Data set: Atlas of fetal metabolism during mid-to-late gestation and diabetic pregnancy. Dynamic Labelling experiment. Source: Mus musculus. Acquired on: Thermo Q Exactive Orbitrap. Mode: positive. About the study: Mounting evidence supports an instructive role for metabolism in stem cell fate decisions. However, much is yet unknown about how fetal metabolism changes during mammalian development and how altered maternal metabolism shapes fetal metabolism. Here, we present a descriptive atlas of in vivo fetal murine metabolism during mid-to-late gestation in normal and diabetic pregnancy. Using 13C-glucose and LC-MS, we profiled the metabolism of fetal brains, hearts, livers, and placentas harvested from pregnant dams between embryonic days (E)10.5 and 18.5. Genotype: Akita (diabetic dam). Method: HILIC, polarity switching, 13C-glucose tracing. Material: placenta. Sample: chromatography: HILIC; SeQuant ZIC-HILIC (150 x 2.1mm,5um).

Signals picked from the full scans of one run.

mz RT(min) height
691.7904 19.34 3.3e3
476.8359 19.40 5.2e3
175.0897 19.40 4.8e3
213.1477 19.40 3.3e3
377.9326 19.45 4.3e3
354.2090 19.45 3.4e3
313.9407 19.51 5.7e3
149.0958 19.51 3.7e3
188.1279 19.51 3.7e3
124.0868 19.51 3.6e3
316.9117 19.51 3.4e3
423.1810 19.51 2.9e3
151.0498 19.51 2.8e3
204.1224 19.56 1.3e4
185.1169 19.56 5.1e3
658.7863 19.56 5.0e3
274.9093 19.56 4.9e3
199.0000 19.56 4.9e3
112.1161 19.56 4.1e3
155.0811 19.56 3.9e3
212.1151 19.56 3.7e3
136.1047 19.56 3.3e3
353.9327 19.61 4.0e3
569.9540 19.61 3.3e3
169.0967 19.61 3.1e3
454.8131 19.61 3.0e3
264.1583 19.67 3.2e3
198.1232 19.67 3.0e3
212.0862 19.72 3.6e4
373.9438 19.72 3.6e3
444.8449 19.72 3.5e3
81.0451 19.72 3.1e3
347.9649 19.77 3.3e3
218.9357 19.83 3.3e3
153.0655 19.88 4.3e3
256.2626 19.88 3.9e3
280.0956 19.88 3.5e3
115.0866 19.88 3.4e3
174.1121 19.88 3.4e3
202.1068 19.88 3.4e3
